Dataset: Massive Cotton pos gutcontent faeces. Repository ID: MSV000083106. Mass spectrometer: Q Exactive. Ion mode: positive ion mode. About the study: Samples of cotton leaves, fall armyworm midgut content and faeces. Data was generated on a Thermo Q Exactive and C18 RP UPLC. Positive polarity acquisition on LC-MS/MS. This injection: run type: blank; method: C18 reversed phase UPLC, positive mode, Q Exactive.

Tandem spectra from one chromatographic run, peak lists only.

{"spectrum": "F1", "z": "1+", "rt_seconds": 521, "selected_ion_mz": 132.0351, "mass_to_charge": [78.9995, 79.0186, 79.9973, 88.0048, 89.0025, 97.0102, 98.0076, 99.0038, 100.0142, 104.0091, 115.9645, 116.9722, 117.9598, 122.0196], "I": [17, 4, 8, 100, 78, 15, 11, 10, 5, 4, 13, 4, 7, 26]}

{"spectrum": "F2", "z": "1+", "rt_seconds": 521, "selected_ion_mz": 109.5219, "mass_to_charge": [68.9941, 72.9379, 74.9982, 77.0018, 77.9994, 86.0069, 87.0046, 96.0099], "I": [2, 3, 2, 4, 93, 5, 100, 3]}

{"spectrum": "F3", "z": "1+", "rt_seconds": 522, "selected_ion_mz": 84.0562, "mass_to_charge": [56.0502, 59.8925, 84.0562], "I": [29, 3, 100]}

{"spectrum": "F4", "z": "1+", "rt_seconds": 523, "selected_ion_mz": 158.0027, "mass_to_charge": [60.9873, 74.9381, 78.9976, 97.0081, 106.9924, 115.9643, 116.9619, 116.9676, 125.0028, 130.0080, 133.9746, 148.0188, 158.0029], "I": [2, 3, 12, 16, 84, 8, 3, 7, 100, 4, 2, 5, 5]}

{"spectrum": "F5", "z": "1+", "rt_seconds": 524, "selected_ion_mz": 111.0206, "mass_to_charge": [56.9656, 60.0451, 78.9995, 87.0047, 88.0048, 97.0101], "I": [2, 2, 32, 2, 100, 9]}

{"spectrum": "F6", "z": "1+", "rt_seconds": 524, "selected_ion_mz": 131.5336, "mass_to_charge": [78.9996, 79.0184, 88.0048, 97.0100, 97.0485, 99.0036, 111.0207, 115.9644, 116.9720, 122.0197], "I": [14, 4, 100, 11, 2, 4, 4, 11, 3, 9]}

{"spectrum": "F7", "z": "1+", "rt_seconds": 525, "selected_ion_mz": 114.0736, "mass_to_charge": [52.9566, 61.0893, 62.0245, 70.0656, 71.0297, 72.0813, 72.9378, 73.0474, 79.0548, 81.9964, 90.9483, 91.0011, 91.0579, 106.0673], "I": [3, 3, 16, 4, 84, 4, 36, 91, 5, 8, 6, 37, 100, 3]}

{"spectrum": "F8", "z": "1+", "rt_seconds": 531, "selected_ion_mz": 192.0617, "mass_to_charge": [68.9828, 82.0143, 86.9932, 96.9955, 100.0248, 110.0091, 113.9638, 123.9646, 128.0195, 146.0298, 151.0242, 151.0350, 168.9399, 169.0348], "I": [4, 9, 4, 4, 7, 29, 5, 6, 100, 12, 4, 9, 7, 12]}

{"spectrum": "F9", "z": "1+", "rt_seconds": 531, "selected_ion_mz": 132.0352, "mass_to_charge": [78.9995, 79.0186, 79.9973, 88.0048, 89.0025, 97.0101, 98.0077, 99.0038, 100.0144, 111.0206, 115.9643, 116.9722, 117.9597, 122.0195], "I": [13, 5, 9, 100, 64, 17, 12, 9, 4, 3, 13, 5, 7, 25]}

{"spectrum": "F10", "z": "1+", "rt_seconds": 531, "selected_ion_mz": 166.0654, "mass_to_charge": [57.8978, 83.9305, 84.0119, 102.0223, 115.9642, 120.0328, 124.9566, 125.0383, 134.0553, 142.9670], "I": [3, 3, 26, 63, 6, 14, 7, 5, 3, 100]}

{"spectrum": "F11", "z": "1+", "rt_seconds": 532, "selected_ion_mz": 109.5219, "mass_to_charge": [68.9941, 72.9378, 74.9983, 77.0017, 77.9994, 86.0069, 87.0046], "I": [3, 3, 2, 3, 99, 3, 100]}

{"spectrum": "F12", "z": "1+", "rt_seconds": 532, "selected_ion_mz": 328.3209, "mass_to_charge": [65.9856, 88.9643, 107.0939, 131.9209, 175.8061, 205.1684, 227.8849, 245.8950, 263.8662, 263.9049, 264.9045, 281.9161, 286.9213], "I": [4, 3, 3, 4, 4, 4, 4, 10, 4, 100, 4, 12, 21]}

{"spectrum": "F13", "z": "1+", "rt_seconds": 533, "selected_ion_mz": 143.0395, "mass_to_charge": [81.0412, 97.0080, 97.0647, 102.0132, 118.9675, 120.0238, 143.0398], "I": [5, 12, 7, 18, 12, 100, 8]}

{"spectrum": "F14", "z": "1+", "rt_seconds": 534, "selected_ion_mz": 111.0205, "mass_to_charge": [78.9996, 88.0048, 97.0102], "I": [29, 100, 8]}

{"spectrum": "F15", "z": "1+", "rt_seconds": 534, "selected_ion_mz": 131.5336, "mass_to_charge": [78.9995, 88.0048, 97.0102, 99.0038, 104.0088, 111.0204, 112.0480, 115.9643, 116.9720, 122.0195], "I": [20, 100, 12, 2, 3, 3, 2, 13, 4, 11]}

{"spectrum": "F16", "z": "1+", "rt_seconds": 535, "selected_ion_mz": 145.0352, "mass_to_charge": [60.9870, 62.9296, 103.9559, 104.0091, 121.9664, 122.0195, 145.0352], "I": [3, 4, 4, 10, 29, 100, 3]}

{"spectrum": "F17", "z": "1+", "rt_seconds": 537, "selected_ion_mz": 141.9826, "mass_to_charge": [59.9309, 100.9570, 113.9638, 118.9676, 141.9834], "I": [16, 13, 11, 100, 11]}

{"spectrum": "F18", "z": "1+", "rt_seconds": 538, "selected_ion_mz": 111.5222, "mass_to_charge": [78.9995, 79.9973, 88.0048, 89.0025, 97.0100, 98.0076], "I": [17, 11, 100, 56, 11, 6]}

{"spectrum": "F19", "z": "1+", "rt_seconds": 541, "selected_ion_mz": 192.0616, "mass_to_charge": [68.9827, 82.0143, 86.9932, 96.9956, 100.0247, 110.0090, 113.9640, 123.9646, 128.0195, 146.0299, 151.0244, 151.0352, 168.9404, 169.0347], "I": [3, 4, 4, 4, 8, 25, 5, 7, 100, 10, 4, 11, 6, 13]}

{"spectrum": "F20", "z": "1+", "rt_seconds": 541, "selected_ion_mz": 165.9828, "mass_to_charge": [83.9303, 84.0120, 85.9461, 101.0253, 102.0223, 115.9641, 120.0326, 124.0874, 124.9564, 125.0380, 142.9669, 143.0488, 148.0185, 165.9828], "I": [4, 18, 3, 2, 42, 3, 12, 3, 4, 6, 100, 2, 3, 10]}

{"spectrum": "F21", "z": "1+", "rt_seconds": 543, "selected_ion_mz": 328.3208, "mass_to_charge": [95.0166, 124.8481, 139.0835, 147.0069, 167.8219, 190.9041, 204.2348, 225.8863, 245.8800, 245.8940, 263.8660, 263.9050, 281.9166, 286.9218], "I": [6, 3, 3, 3, 4, 3, 4, 3, 6, 8, 11, 100, 21, 26]}

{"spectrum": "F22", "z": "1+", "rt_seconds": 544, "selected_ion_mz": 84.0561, "mass_to_charge": [56.0502, 61.8979, 70.0731, 84.0562], "I": [34, 4, 4, 100]}

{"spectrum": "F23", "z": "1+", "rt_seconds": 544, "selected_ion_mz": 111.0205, "mass_to_charge": [78.9995, 88.0048, 97.0099], "I": [32, 100, 8]}

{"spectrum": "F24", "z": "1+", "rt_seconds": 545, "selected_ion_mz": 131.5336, "mass_to_charge": [78.9995, 79.0185, 88.0048, 97.0100, 99.0038, 111.0205, 114.0429, 115.9643, 116.9720, 122.0194], "I": [21, 4, 100, 11, 4, 3, 2, 14, 3, 14]}

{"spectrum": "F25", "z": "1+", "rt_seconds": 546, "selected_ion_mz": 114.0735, "mass_to_charge": [62.0245, 69.0705, 71.0297, 72.0814, 72.9378, 73.0474, 75.0265, 81.9962, 83.0861, 90.9482, 91.0011, 91.0579, 96.0812, 100.0061], "I": [33, 5, 100, 4, 52, 62, 4, 11, 4, 15, 41, 75, 5, 7]}

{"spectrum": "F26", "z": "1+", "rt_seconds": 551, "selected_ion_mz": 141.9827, "mass_to_charge": [59.9308, 71.9667, 100.9574, 113.9638, 118.9676, 141.9832], "I": [9, 4, 12, 6, 100, 6]}

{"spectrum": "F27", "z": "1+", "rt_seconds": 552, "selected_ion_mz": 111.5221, "mass_to_charge": [78.9995, 79.9973, 88.0048, 89.0025, 97.0101, 98.0077], "I": [22, 15, 100, 65, 10, 7]}

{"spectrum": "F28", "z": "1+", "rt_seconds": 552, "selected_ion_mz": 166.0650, "mass_to_charge": [71.0690, 83.9304, 84.0118, 91.9911, 101.0255, 102.0223, 113.9636, 115.9643, 120.0324, 124.9564, 124.9777, 125.0379, 142.9668, 148.0189], "I": [2, 3, 24, 3, 2, 37, 3, 4, 13, 6, 3, 6, 100, 3]}

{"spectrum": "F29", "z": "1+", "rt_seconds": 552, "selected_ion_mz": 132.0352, "mass_to_charge": [78.9994, 79.0184, 79.9972, 88.0048, 89.0025, 97.0101, 98.0077, 99.0038, 100.0142, 111.0205, 115.9643, 116.9722, 117.9598, 122.0194], "I": [17, 4, 15, 100, 75, 14, 13, 10, 6, 6, 15, 4, 9, 21]}

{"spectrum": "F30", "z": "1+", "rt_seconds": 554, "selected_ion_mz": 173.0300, "mass_to_charge": [80.9933, 89.9403, 99.0037, 104.0091, 122.0195, 128.9509, 130.9667, 131.9298, 132.0037, 148.9771, 149.9404, 149.9784, 150.0142, 173.0300], "I": [2, 2, 5, 6, 40, 2, 3, 3, 35, 5, 2, 3, 100, 5]}

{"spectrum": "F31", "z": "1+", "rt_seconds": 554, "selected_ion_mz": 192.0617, "mass_to_charge": [68.9828, 82.0144, 86.9933, 100.0248, 110.0091, 113.9641, 118.9843, 123.9645, 128.0194, 146.0298, 151.0242, 151.0352, 168.9401, 169.0349], "I": [4, 8, 4, 8, 31, 5, 3, 7, 100, 12, 5, 10, 7, 11]}

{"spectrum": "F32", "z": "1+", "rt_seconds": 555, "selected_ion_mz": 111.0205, "mass_to_charge": [78.9996, 88.0048, 97.0101], "I": [38, 100, 7]}

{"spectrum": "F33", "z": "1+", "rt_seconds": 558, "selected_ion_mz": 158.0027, "mass_to_charge": [63.0028, 74.9381, 78.9976, 97.0081, 106.9923, 115.9644, 116.9623, 116.9677, 125.0027, 130.0081, 148.0184, 158.0027], "I": [3, 4, 10, 19, 80, 9, 3, 7, 100, 5, 6, 4]}

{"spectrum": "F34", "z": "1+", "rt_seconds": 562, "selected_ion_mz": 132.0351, "mass_to_charge": [78.9996, 79.9974, 88.0048, 89.0025, 97.0101, 98.0076, 99.0038, 100.0143, 104.0090, 111.0204, 115.9644, 116.9720, 117.9598, 122.0194], "I": [18, 13, 100, 67, 15, 14, 8, 5, 4, 8, 16, 4, 8, 19]}

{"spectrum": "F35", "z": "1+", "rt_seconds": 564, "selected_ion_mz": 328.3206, "mass_to_charge": [51.9677, 136.9408, 143.9551, 190.9921, 217.9878, 227.8846, 235.8715, 235.8948, 245.8946, 263.9048, 281.9154, 286.9213, 305.9661, 321.7741], "I": [3, 3, 3, 3, 4, 4, 5, 6, 13, 100, 19, 21, 3, 3]}

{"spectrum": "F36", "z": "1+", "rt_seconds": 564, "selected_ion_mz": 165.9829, "mass_to_charge": [69.0121, 83.9304, 83.9764, 84.0119, 102.0223, 120.0326, 121.9871, 124.9569, 124.9781, 125.0379, 142.9669, 156.9578, 165.9825], "I": [2, 4, 2, 15, 38, 11, 6, 6, 2, 5, 100, 2, 9]}

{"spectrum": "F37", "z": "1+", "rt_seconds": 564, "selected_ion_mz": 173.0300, "mass_to_charge": [80.9932, 89.9405, 99.0037, 104.0091, 122.0195, 128.9510, 130.9666, 131.9299, 132.0037, 148.9770, 149.9406, 149.9787, 150.0142, 173.0302], "I": [2, 3, 5, 7, 39, 3, 4, 2, 36, 4, 2, 3, 100, 7]}

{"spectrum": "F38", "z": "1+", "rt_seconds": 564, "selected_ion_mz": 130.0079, "mass_to_charge": [60.9871, 69.8786, 76.0021, 77.9992, 78.9976, 85.0047, 85.0073, 87.0046, 97.0080, 102.0133, 108.0231, 120.0238, 126.9722, 130.0081], "I": [7, 4, 12, 6, 45, 5, 27, 4, 100, 8, 8, 39, 17, 12]}

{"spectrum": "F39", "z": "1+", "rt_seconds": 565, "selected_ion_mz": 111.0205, "mass_to_charge": [78.9995, 88.0048, 97.0099], "I": [34, 100, 10]}

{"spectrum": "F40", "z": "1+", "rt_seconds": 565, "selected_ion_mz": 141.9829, "mass_to_charge": [59.9309, 90.9553, 99.0341, 100.9571, 112.1374, 113.9641, 118.9676, 141.9833], "I": [17, 5, 4, 20, 4, 14, 100, 8]}

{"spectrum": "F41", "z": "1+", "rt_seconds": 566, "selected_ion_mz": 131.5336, "mass_to_charge": [50.9326, 78.9996, 79.0184, 88.0048, 91.0092, 91.0278, 93.0026, 97.0101, 99.0035, 111.0204, 115.9644, 116.9723, 122.0194], "I": [2, 24, 5, 100, 2, 2, 2, 17, 4, 6, 15, 3, 6]}

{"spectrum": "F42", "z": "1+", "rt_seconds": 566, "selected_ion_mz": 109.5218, "mass_to_charge": [68.9941, 72.9378, 77.0017, 77.9994, 86.0071, 87.0046], "I": [3, 3, 3, 100, 4, 83]}

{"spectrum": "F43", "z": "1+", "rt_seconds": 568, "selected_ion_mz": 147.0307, "mass_to_charge": [64.9278, 105.9542, 123.9646, 124.0152, 142.0253, 147.0310], "I": [5, 8, 53, 100, 7, 11]}

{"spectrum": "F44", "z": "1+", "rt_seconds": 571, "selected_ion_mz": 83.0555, "mass_to_charge": [56.0502, 80.3012], "I": [100, 12]}

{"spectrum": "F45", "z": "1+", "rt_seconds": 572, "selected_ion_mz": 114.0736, "mass_to_charge": [59.0521, 62.0245, 71.0297, 72.9377, 73.0474, 81.9963, 90.9482, 91.0012, 91.0578, 96.0812, 97.0526], "I": [3, 35, 100, 42, 40, 16, 11, 42, 50, 4, 4]}

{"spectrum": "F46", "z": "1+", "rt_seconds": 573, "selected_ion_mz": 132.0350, "mass_to_charge": [78.9995, 79.9973, 88.0048, 89.0025, 97.0100, 98.0076, 99.0036, 100.0143, 111.0205, 112.0181, 115.9643, 116.9720, 117.9597, 122.0193], "I": [12, 14, 100, 70, 17, 13, 7, 4, 6, 5, 10, 4, 10, 20]}

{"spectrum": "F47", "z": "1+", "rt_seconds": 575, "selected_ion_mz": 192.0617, "mass_to_charge": [68.9828, 82.0143, 86.9932, 96.9956, 100.0247, 110.0090, 113.9640, 123.9645, 128.0194, 146.0298, 151.0241, 151.0352, 168.9398, 169.0347], "I": [4, 9, 5, 4, 9, 34, 7, 7, 100, 13, 5, 10, 4, 13]}

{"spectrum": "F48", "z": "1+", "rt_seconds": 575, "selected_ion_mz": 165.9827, "mass_to_charge": [83.9303, 84.0119, 102.0223, 115.9642, 120.0328, 124.9565, 142.9669, 151.0751, 165.9830], "I": [3, 13, 23, 2, 6, 6, 100, 5, 11]}

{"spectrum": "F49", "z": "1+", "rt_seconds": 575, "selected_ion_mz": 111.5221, "mass_to_charge": [78.9995, 79.9972, 88.0048, 89.0025, 97.0099, 98.0078], "I": [26, 15, 100, 68, 8, 7]}

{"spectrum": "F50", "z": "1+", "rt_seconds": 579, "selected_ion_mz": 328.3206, "mass_to_charge": [77.0058, 217.9892, 218.0032, 235.8702, 235.8958, 244.1382, 245.8946, 263.8660, 263.9049, 265.9926, 281.9164, 286.9205, 304.9000, 304.9320], "I": [6, 6, 4, 6, 4, 4, 14, 11, 100, 4, 20, 24, 5, 5]}

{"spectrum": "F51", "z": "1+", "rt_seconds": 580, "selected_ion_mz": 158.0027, "mass_to_charge": [63.0028, 74.9382, 78.9975, 97.0081, 106.9923, 115.9643, 116.9619, 116.9677, 120.0234, 125.0028, 130.0083, 134.9724, 148.0187, 158.0029], "I": [4, 5, 12, 19, 83, 12, 5, 6, 2, 100, 4, 3, 6, 5]}

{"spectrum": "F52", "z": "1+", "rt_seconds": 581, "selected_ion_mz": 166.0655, "mass_to_charge": [83.9304, 84.0119, 85.9460, 102.0223, 115.9644, 120.0328, 124.9567, 125.0383, 142.9670, 151.0753], "I": [5, 16, 2, 30, 4, 9, 6, 3, 100, 2]}

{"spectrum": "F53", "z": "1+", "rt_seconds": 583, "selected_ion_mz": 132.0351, "mass_to_charge": [78.9996, 79.9973, 88.0048, 89.0025, 97.0101, 98.0078, 99.0039, 100.0143, 111.0205, 112.0182, 115.9643, 116.9722, 117.9598, 122.0195], "I": [12, 6, 100, 75, 15, 11, 7, 4, 8, 4, 14, 5, 8, 16]}

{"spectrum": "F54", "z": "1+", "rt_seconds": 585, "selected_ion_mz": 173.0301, "mass_to_charge": [89.9404, 99.0038, 104.0090, 122.0195, 128.9509, 130.9666, 131.9299, 131.9671, 132.0037, 148.9771, 149.9406, 149.9796, 150.0142, 173.0303], "I": [3, 5, 6, 43, 3, 5, 2, 3, 31, 4, 3, 4, 100, 6]}

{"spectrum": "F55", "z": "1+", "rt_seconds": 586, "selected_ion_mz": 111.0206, "mass_to_charge": [56.9656, 77.9993, 78.9996, 88.0048, 97.0100], "I": [2, 2, 36, 100, 8]}

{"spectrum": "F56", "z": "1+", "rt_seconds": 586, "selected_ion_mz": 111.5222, "mass_to_charge": [56.9655, 57.9356, 78.9995, 79.9972, 88.0048, 89.0025, 91.0064, 97.0100, 98.0076], "I": [3, 2, 27, 15, 100, 70, 2, 10, 6]}

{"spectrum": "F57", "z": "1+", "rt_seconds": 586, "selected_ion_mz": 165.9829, "mass_to_charge": [83.9303, 84.0119, 101.9408, 102.0223, 115.9643, 120.0328, 121.9870, 124.9567, 125.0381, 130.9921, 142.9669, 143.0477, 165.9832], "I": [2, 12, 3, 26, 2, 6, 3, 5, 6, 2, 100, 2, 7]}

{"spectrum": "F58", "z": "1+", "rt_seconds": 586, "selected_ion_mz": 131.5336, "mass_to_charge": [78.9995, 79.0181, 88.0048, 91.0090, 97.0100, 111.0204, 115.9644, 116.9719, 122.0191], "I": [23, 3, 100, 2, 12, 3, 12, 4, 5]}

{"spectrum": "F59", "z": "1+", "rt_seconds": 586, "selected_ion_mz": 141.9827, "mass_to_charge": [59.9309, 100.9571, 113.9638, 118.9675, 131.9539, 141.9835], "I": [15, 15, 9, 100, 4, 11]}

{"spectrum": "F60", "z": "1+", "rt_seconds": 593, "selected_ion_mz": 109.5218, "mass_to_charge": [72.9377, 74.9982, 77.0017, 77.9994, 86.0070, 87.0046], "I": [3, 3, 4, 100, 4, 88]}

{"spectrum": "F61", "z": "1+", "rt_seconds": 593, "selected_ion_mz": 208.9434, "mass_to_charge": [72.0450, 84.9602, 96.9955, 117.9598, 120.0478, 125.9865, 138.0581, 164.0737, 173.0741, 185.9277, 191.0845, 192.0686, 203.9385, 208.9437], "I": [44, 22, 7, 13, 24, 7, 18, 8, 51, 12, 24, 100, 17, 15]}

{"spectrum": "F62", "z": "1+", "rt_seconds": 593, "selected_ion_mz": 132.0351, "mass_to_charge": [78.9995, 79.0185, 79.9973, 88.0048, 89.0025, 97.0100, 98.0078, 99.0036, 100.0142, 111.0206, 115.9643, 116.9721, 117.9596, 122.0195], "I": [16, 4, 12, 100, 74, 16, 10, 7, 6, 7, 13, 5, 6, 18]}

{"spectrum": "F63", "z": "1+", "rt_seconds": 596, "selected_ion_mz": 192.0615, "mass_to_charge": [68.9828, 82.0143, 86.9932, 96.9956, 100.0246, 110.0090, 113.9639, 123.9646, 128.0194, 146.0297, 151.0239, 151.0353, 168.9399, 169.0347], "I": [5, 7, 5, 3, 8, 32, 5, 7, 100, 13, 4, 11, 5, 11]}

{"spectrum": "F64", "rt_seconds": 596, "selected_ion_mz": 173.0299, "mass_to_charge": [80.9932, 89.9403, 99.0037, 104.0090, 122.0195, 128.9509, 130.9665, 132.0037, 145.0352, 148.9770, 149.9404, 149.9808, 150.0142, 173.0301], "I": [3, 3, 5, 7, 39, 3, 4, 38, 2, 5, 3, 4, 100, 8]}

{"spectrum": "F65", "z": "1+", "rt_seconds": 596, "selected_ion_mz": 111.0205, "mass_to_charge": [78.9995, 88.0047, 97.0099], "I": [35, 100, 11]}

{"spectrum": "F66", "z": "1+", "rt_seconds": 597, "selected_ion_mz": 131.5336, "mass_to_charge": [78.9995, 88.0048, 97.0100, 100.0143, 111.0204, 115.9642, 116.9720, 122.0192], "I": [29, 100, 12, 3, 6, 13, 4, 5]}

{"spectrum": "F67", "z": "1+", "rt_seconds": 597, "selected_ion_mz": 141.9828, "mass_to_charge": [51.0188, 59.9308, 71.0372, 81.0702, 100.9571, 113.9640, 118.9675, 127.0317, 141.9832], "I": [4, 12, 4, 5, 9, 5, 100, 4, 12]}

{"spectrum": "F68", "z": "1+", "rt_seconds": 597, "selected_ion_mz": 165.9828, "mass_to_charge": [83.9304, 84.0118, 102.0223, 115.9643, 120.0326, 121.9871, 122.0491, 124.0873, 124.9566, 125.0381, 142.9669, 148.0185, 153.1545, 165.9826], "I": [3, 23, 60, 6, 17, 5, 4, 4, 6, 7, 100, 4, 3, 18]}

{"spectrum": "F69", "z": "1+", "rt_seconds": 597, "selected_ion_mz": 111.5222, "mass_to_charge": [56.9655, 78.9995, 79.9972, 88.0048, 89.0025, 97.0100, 98.0077], "I": [2, 27, 18, 100, 67, 16, 7]}

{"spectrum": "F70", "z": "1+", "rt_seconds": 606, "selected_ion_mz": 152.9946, "mass_to_charge": [79.9973, 88.0048, 89.0025, 91.0091, 98.0078, 100.0144, 101.0116, 109.1016, 111.9687, 112.0183, 117.9598, 130.0170, 135.9702, 140.9756], "I": [18, 14, 100, 8, 12, 14, 5, 15, 12, 35, 13, 15, 6, 7]}

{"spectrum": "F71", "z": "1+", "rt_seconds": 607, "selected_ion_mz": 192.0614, "mass_to_charge": [72.0449, 82.0144, 86.9932, 96.9956, 100.0247, 110.0091, 113.9641, 123.9645, 128.0194, 146.0300, 151.0240, 151.0353, 168.9404, 169.0347], "I": [3, 7, 5, 4, 6, 28, 7, 8, 100, 10, 4, 11, 2, 12]}

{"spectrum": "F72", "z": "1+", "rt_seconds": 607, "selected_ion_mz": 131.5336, "mass_to_charge": [78.9996, 79.0184, 88.0048, 97.0101, 99.0037, 100.0145, 111.0207, 115.9643, 116.9721, 122.0193], "I": [15, 2, 100, 13, 3, 3, 4, 13, 3, 4]}

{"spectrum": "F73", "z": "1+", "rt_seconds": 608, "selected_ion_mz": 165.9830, "mass_to_charge": [61.9542, 83.9304, 84.0119, 85.9460, 102.0223, 113.9641, 115.9643, 120.0326, 121.9872, 124.0871, 124.9565, 125.0382, 142.9670, 165.9827], "I": [2, 5, 19, 2, 41, 4, 3, 8, 4, 3, 4, 5, 100, 11]}

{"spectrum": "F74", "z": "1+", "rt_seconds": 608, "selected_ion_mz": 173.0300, "mass_to_charge": [80.9933, 89.9404, 99.0037, 104.0090, 122.0195, 128.9509, 130.9665, 132.0037, 148.9772, 149.9405, 149.9796, 150.0142, 173.0301], "I": [3, 3, 5, 7, 38, 3, 4, 35, 5, 2, 4, 100, 8]}

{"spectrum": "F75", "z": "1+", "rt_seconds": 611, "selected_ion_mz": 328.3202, "mass_to_charge": [95.0165, 197.2202, 207.8757, 217.9853, 217.9975, 235.8706, 235.8963, 245.8805, 245.8943, 263.8654, 263.9048, 281.9153, 286.9209, 296.1629], "I": [6, 4, 9, 6, 4, 10, 5, 5, 9, 11, 100, 18, 22, 4]}

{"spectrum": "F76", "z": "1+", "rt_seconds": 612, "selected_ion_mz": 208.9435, "mass_to_charge": [72.0450, 84.9603, 96.9956, 117.9598, 120.0478, 138.0581, 164.0735, 173.0741, 181.1006, 185.9279, 191.0845, 192.0687, 203.9383, 208.9436], "I": [45, 26, 7, 15, 22, 21, 8, 51, 7, 12, 23, 100, 12, 8]}

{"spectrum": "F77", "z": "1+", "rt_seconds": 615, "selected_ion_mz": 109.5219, "mass_to_charge": [72.9378, 74.9982, 77.9994, 87.0046], "I": [3, 4, 98, 100]}

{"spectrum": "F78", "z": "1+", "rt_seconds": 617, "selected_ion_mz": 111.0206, "mass_to_charge": [77.9995, 78.9995, 88.0048, 97.0100], "I": [3, 38, 100, 8]}

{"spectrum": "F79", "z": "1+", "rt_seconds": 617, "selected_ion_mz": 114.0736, "mass_to_charge": [57.8885, 62.0244, 70.0656, 71.0297, 72.9377, 73.0474, 79.0544, 81.9964, 90.9483, 91.0012, 91.0579, 96.0814, 97.0652, 100.0063], "I": [3, 27, 4, 100, 30, 33, 4, 20, 7, 41, 42, 4, 4, 8]}

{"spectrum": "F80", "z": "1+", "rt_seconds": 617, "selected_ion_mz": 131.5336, "mass_to_charge": [64.8825, 78.9996, 87.9836, 88.0048, 97.0100, 111.0206, 115.9643, 116.8759, 122.0195], "I": [2, 27, 2, 100, 10, 2, 13, 2, 4]}

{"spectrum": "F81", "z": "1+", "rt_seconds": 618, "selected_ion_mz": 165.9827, "mass_to_charge": [83.9303, 84.0119, 85.9460, 101.0255, 102.0223, 115.9642, 120.0324, 121.9869, 122.0490, 124.0873, 124.9564, 125.0379, 142.9670, 165.9833], "I": [3, 22, 2, 3, 34, 3, 7, 3, 2, 2, 6, 7, 100, 12]}

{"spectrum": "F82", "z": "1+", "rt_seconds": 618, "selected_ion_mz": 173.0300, "mass_to_charge": [80.9932, 89.9404, 99.0037, 104.0091, 122.0195, 128.9510, 130.9666, 131.9300, 131.9662, 132.0037, 148.9771, 149.9797, 150.0142, 173.0301], "I": [2, 4, 5, 8, 44, 5, 4, 2, 3, 38, 6, 4, 100, 8]}

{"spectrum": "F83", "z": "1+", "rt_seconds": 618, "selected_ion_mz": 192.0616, "mass_to_charge": [82.0143, 86.9932, 96.9956, 100.0249, 110.0091, 113.9640, 123.9648, 128.0195, 146.0299, 148.9771, 151.0241, 151.0353, 168.9402, 169.0346], "I": [5, 4, 4, 7, 35, 7, 8, 100, 11, 3, 4, 12, 4, 10]}

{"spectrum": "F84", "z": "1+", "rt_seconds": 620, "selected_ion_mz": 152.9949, "mass_to_charge": [79.9973, 88.0048, 89.0025, 91.0091, 98.0077, 100.0144, 101.0118, 111.9687, 112.0066, 112.0183, 117.9598, 130.0168, 135.9701, 140.9754], "I": [18, 14, 100, 6, 14, 15, 6, 10, 4, 31, 12, 14, 8, 7]}

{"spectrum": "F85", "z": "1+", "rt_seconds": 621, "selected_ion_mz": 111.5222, "mass_to_charge": [78.9996, 79.9972, 88.0048, 89.0025, 97.0100, 98.0076], "I": [24, 13, 100, 57, 10, 6]}

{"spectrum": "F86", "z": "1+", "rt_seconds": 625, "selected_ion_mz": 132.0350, "mass_to_charge": [78.9995, 79.0183, 79.9973, 88.0048, 89.0025, 97.0100, 98.0078, 99.0040, 100.0143, 111.0206, 115.9645, 116.9720, 117.9597, 122.0196], "I": [17, 3, 9, 100, 62, 12, 12, 4, 5, 5, 14, 5, 7, 11]}

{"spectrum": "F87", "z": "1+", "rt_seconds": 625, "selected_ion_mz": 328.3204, "mass_to_charge": [84.8955, 96.8788, 207.8758, 217.9914, 227.8842, 235.8708, 235.8954, 245.8944, 263.8652, 263.9048, 281.9154, 286.9211], "I": [3, 3, 6, 6, 3, 9, 6, 10, 11, 100, 13, 23]}

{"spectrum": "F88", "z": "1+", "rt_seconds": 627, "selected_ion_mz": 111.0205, "mass_to_charge": [78.9996, 88.0048, 97.0099], "I": [38, 100, 10]}

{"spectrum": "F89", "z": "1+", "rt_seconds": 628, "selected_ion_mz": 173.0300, "mass_to_charge": [89.9404, 99.0038, 104.0089, 122.0195, 128.9512, 130.9667, 131.9664, 132.0037, 145.0354, 148.9771, 149.9405, 149.9790, 150.0142, 173.0301], "I": [3, 4, 7, 39, 3, 5, 3, 36, 2, 6, 3, 5, 100, 7]}

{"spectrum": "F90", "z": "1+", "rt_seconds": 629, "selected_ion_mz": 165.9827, "mass_to_charge": [83.9303, 84.0119, 101.0255, 102.0224, 115.9642, 119.9511, 120.0327, 121.9871, 124.9566, 125.0381, 142.9669, 143.0487, 165.9827], "I": [4, 19, 2, 39, 6, 2, 10, 4, 7, 5, 100, 2, 12]}

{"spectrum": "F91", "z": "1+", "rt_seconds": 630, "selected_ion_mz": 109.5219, "mass_to_charge": [72.9378, 74.9982, 77.0017, 77.9994, 86.0068, 87.0046, 89.0087], "I": [3, 2, 3, 100, 3, 92, 3]}
